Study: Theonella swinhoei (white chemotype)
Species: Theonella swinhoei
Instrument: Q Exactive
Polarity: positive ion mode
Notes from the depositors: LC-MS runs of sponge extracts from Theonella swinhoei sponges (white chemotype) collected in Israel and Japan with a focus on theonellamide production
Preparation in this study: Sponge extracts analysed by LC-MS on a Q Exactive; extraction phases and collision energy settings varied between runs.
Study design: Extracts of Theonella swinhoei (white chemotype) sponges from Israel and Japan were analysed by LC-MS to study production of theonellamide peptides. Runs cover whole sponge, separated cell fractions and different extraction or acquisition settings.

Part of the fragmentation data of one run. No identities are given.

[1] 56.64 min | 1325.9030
weak: m/z 327.077 / 384.143 / 497.272 / 552.332
medium: m/z 383.140 / 440.206 / 496.269 / 551.328
strong: m/z 439.203 / 495.266

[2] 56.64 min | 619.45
weak: m/z 133.102 / 135.117 / 147.117 / 149.133 / 158.126 / 159.138 / 173.117 / 184.074 / 219.174 / 220.178 / 227.200 / 234.177 / 251.185 / 291.216 / 309.226 / 367.268 / 447.290 / 495.264 / 505.334 / 551.327 / 563.373 / 574.557
medium: m/z 133.086 / 163.112 / 176.136
strong: m/z 157.122 / 175.133 / 233.174

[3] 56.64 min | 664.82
weak: m/z 327.077 / 383.140 / 384.143 / 441.208 / 497.272 / 552.332
medium: m/z 440.206 / 551.328
strong: m/z 439.203 / 495.266 / 496.269

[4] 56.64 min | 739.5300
weak: m/z 176.136 / 259.242 / 291.216 / 307.263 / 359.028 / 383.139 / 395.367 / 440.206 / 497.272 / 553.335 / 608.394 / 647.422 / 682.427 / 690.415
medium: m/z 157.122 / 184.073 / 233.174 / 297.258 / 299.061 / 439.203 / 552.332 / 607.391 / 689.915 / 737.502
strong: m/z 175.133 / 495.266 / 496.269 / 551.328

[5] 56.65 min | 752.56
weak: m/z 176.136 / 186.078 / 227.200 / 291.216 / 307.262 / 309.227 / 383.139 / 440.207 / 497.315 / 647.422 / 648.424 / 663.451 / 664.315 / 689.912 / 690.917 / 691.419
medium: m/z 157.122 / 185.077 / 233.174 / 439.203 / 496.269 / 552.332 / 607.391 / 690.415
strong: m/z 175.133 / 184.073 / 495.265 / 551.328

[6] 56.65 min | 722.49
weak: m/z 157.122 / 162.112 / 175.133 / 184.073 / 233.175 / 236.149 / 278.284 / 290.284 / 383.140 / 440.206 / 456.367 / 474.379 / 486.379 / 607.392 / 608.396 / 690.415
medium: m/z 439.203 / 496.269 / 552.332
strong: m/z 495.266 / 551.328

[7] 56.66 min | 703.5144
weak: m/z 234.178 / 290.284 / 299.062 / 367.268 / 447.293 / 607.390
medium: m/z 159.138 / 176.136 / 184.073 / 227.200 / 291.216 / 297.257 / 307.263 / 368.388 / 439.204 / 505.336 / 563.377 / 564.506 / 565.519 / 621.418 / 679.457
strong: m/z 157.122 / 168.078 / 175.133 / 233.175 / 495.266 / 551.328 / 563.503

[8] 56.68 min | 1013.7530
weak: m/z 167.056 / 219.175 / 239.095 / 327.078 / 383.142 / 440.205 / 497.272 / 682.426 / 682.925 / 686.439 / 853.584
medium: m/z 157.122 / 184.073 / 225.043 / 233.175 / 285.008 / 299.061 / 307.263 / 355.070 / 359.028 / 552.330 / 607.386 / 685.440
strong: m/z 175.133 / 439.203 / 495.266 / 496.268 / 551.328

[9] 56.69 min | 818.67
weak: m/z 175.133 / 184.073 / 233.175 / 299.062 / 311.289 / 495.266 / 685.436 / 686.438
medium: m/z 256.235 / 310.282
strong: m/z 255.232 / 309.279

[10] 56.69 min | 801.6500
weak: m/z 175.133 / 233.175 / 300.117 / 495.265 / 772.328
medium: m/z 256.235 / 310.282 / 685.435
strong: m/z 255.232 / 309.279

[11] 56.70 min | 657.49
weak: m/z 137.107 / 159.138 / 173.117 / 176.136 / 193.143 / 215.164 / 225.042 / 228.204 / 234.178 / 251.184 / 283.263 / 291.215 / 307.263 / 309.226 / 309.278 / 349.259 / 367.267 / 389.249 / 425.312 / 447.292 / 495.266 / 505.333 / 563.375 / 621.417
strong: m/z 157.122 / 175.133 / 227.200 / 233.175

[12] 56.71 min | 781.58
weak: m/z 227.200 / 307.262 / 367.268 / 369.391 / 440.205 / 447.290 / 497.273 / 499.383 / 505.335 / 516.391 / 563.379 / 591.536 / 608.395 / 621.415 / 679.458 / 737.502
medium: m/z 178.107 / 233.174 / 368.388 / 439.202 / 498.378 / 552.331 / 607.389
strong: m/z 175.133 / 184.073 / 495.265 / 496.269 / 551.329

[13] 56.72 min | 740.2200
weak: m/z 167.055 / 223.063 / 225.043 / 239.095 / 259.242 / 297.257 / 307.263 / 344.976 / 359.028 / 440.206 / 488.394 / 497.272 / 553.336 / 608.394 / 679.459 / 737.502 / 738.504
medium: m/z 157.122 / 184.073 / 233.174 / 299.061 / 439.203 / 552.332 / 607.391
strong: m/z 175.133 / 495.266 / 496.269 / 551.328

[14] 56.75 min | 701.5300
medium: m/z 237.153 / 285.009 / 299.062 / 355.070 / 359.028 / 443.355 / 447.293 / 456.367 / 457.371 / 462.413 / 476.383 / 505.336 / 563.375 / 621.420 / 679.460 / 698.611 / 699.474 / 699.975
strong: m/z 157.122 / 175.133 / 227.200 / 233.175 / 236.149 / 460.406 / 461.410 / 474.379 / 475.382 / 699.613

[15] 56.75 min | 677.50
weak: m/z 227.199 / 231.159 / 247.205 / 349.258 / 389.252 / 425.310 / 439.202 / 447.292 / 549.311 / 567.324
medium: m/z 215.164 / 234.178 / 251.185 / 283.263 / 291.212 / 307.264 / 309.227 / 340.320 / 367.268 / 505.333 / 509.278 / 511.260 / 607.392 / 621.418
strong: m/z 191.143 / 233.174 / 495.265 / 551.328

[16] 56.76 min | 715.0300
weak: m/z 176.136 / 184.073 / 291.216 / 307.263 / 309.227 / 443.354 / 447.291 / 471.384
medium: m/z 157.122 / 237.152 / 442.352 / 457.371 / 460.362 / 461.364 / 470.383 / 476.386 / 489.398 / 575.502
strong: m/z 168.078 / 175.133 / 227.200 / 233.174 / 236.149 / 456.368 / 474.378 / 475.382 / 488.393 / 712.606

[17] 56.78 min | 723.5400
weak: m/z 157.122 / 162.113 / 175.133 / 184.073 / 233.175 / 236.149 / 278.284 / 290.284 / 383.141 / 440.207 / 456.368 / 468.368 / 475.383 / 487.384 / 488.394 / 497.273 / 553.335 / 607.391 / 608.395
medium: m/z 439.203 / 474.379 / 486.379 / 552.332
strong: m/z 495.266 / 496.269 / 551.328

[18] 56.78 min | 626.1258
weak: m/z 133.086 / 159.138 / 173.117 / 176.136 / 215.165 / 225.043 / 234.177 / 277.215 / 279.195 / 285.010 / 291.214 / 294.278 / 309.226 / 355.069 / 367.268 / 389.249 / 447.292 / 499.331 / 505.336 / 513.348 / 514.354 / 569.409 / 621.421
medium: m/z 149.023 / 157.122 / 233.174
strong: m/z 175.133 / 227.200

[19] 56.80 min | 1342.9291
weak: m/z 383.141 / 440.206 / 497.272 / 553.334 / 607.391
medium: m/z 551.328 / 552.331
strong: m/z 439.203 / 495.266 / 496.269

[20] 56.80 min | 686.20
weak: m/z 175.133 / 221.084 / 226.043 / 240.096 / 286.009 / 287.007 / 300.062 / 301.059 / 356.070 / 357.068 / 362.025 / 418.995 / 429.089 / 460.401
medium: m/z 149.045 / 167.055 / 225.043 / 239.095 / 285.009 / 299.061 / 341.017 / 355.069 / 361.026 / 447.387 / 684.613
strong: m/z 359.028 / 360.028 / 446.384

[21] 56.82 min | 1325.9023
weak: m/z 184.073 / 327.077 / 384.143 / 441.209 / 497.272 / 552.331
medium: m/z 383.140 / 440.206 / 551.328
strong: m/z 439.203 / 495.265 / 496.269

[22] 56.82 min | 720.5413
weak: m/z 157.122 / 162.112 / 168.078 / 185.077 / 278.284 / 291.287 / 297.257 / 307.263 / 439.203 / 447.293 / 496.268 / 505.335 / 563.376 / 577.520 / 578.522 / 607.391 / 616.566 / 621.417 / 659.646 / 679.459 / 703.635 / 704.637
medium: m/z 175.133 / 233.175 / 290.284 / 551.328
strong: m/z 184.073 / 495.265

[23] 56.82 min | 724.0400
weak: m/z 157.122 / 162.113 / 184.073 / 233.174 / 278.284 / 290.284 / 297.257 / 383.140 / 440.207 / 456.368 / 468.368 / 470.383 / 475.382 / 487.382 / 497.272 / 553.336 / 607.392 / 608.396
medium: m/z 175.133 / 236.149 / 439.202 / 474.378 / 486.379 / 488.394 / 552.331
strong: m/z 495.265 / 496.269 / 551.328

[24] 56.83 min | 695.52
weak: m/z 159.138 / 173.117 / 176.136 / 191.143 / 291.215 / 309.227 / 367.269 / 368.388 / 369.391 / 389.250 / 444.365 / 446.382 / 447.290 / 458.384 / 505.336 / 509.283 / 511.260 / 552.331 / 563.375
medium: m/z 157.122 / 185.077 / 233.174 / 432.367 / 495.264 / 496.269 / 552.505
strong: m/z 175.133 / 184.073

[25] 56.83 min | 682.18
weak: m/z 149.045 / 167.055 / 225.043 / 239.095 / 285.009 / 299.061 / 341.017 / 355.070 / 383.140 / 440.206 / 446.383 / 553.334 / 607.391 / 608.394
medium: m/z 359.028 / 439.202 / 497.272 / 552.331
strong: m/z 495.265 / 496.269 / 551.328

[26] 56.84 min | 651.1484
weak: m/z 159.138 / 227.200 / 234.178 / 300.062 / 307.262 / 309.227 / 341.016 / 355.070 / 361.026 / 523.297
medium: m/z 149.045 / 167.055 / 176.136 / 224.064 / 226.043 / 227.022 / 239.095 / 283.263 / 285.009 / 291.216 / 360.028
strong: m/z 157.122 / 175.133 / 223.063 / 225.043 / 233.175 / 299.061 / 359.028

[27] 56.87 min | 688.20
weak: m/z 175.133 / 221.084 / 300.062 / 358.068 / 420.992 / 447.387
medium: m/z 149.045 / 167.055 / 225.043 / 226.043 / 227.040 / 239.095 / 240.096 / 241.092 / 285.009 / 286.009 / 287.007 / 299.061 / 301.059 / 355.069 / 356.070 / 357.067 / 362.026 / 363.024 / 686.438
strong: m/z 359.028 / 360.028 / 361.026

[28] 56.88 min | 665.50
weak: m/z 149.045 / 167.055 / 173.132 / 225.042 / 239.095 / 285.009 / 299.060 / 324.986 / 327.076 / 341.016 / 342.996 / 355.069 / 384.145 / 441.209 / 497.272 / 552.331 / 553.332
medium: m/z 359.028 / 383.141 / 440.206 / 551.329
strong: m/z 439.203 / 495.265 / 496.269

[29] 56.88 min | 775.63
weak: m/z 175.133 / 186.078 / 225.100 / 228.204 / 233.175 / 256.235 / 284.266 / 285.009 / 299.061 / 312.297 / 355.070 / 359.029 / 495.266 / 496.269 / 551.329
medium: m/z 185.077 / 227.200 / 255.232 / 283.263
strong: m/z 184.073 / 311.294

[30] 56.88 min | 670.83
weak: m/z 233.174 / 241.092 / 326.983 / 341.016 / 344.994 / 355.070
medium: m/z 149.045 / 167.055 / 175.133 / 223.063 / 226.043 / 227.040 / 239.095 / 240.095 / 285.009 / 286.010 / 287.007 / 299.061 / 300.062 / 301.059 / 362.026 / 363.023 / 446.384
strong: m/z 225.043 / 227.200 / 359.028 / 360.028 / 361.026
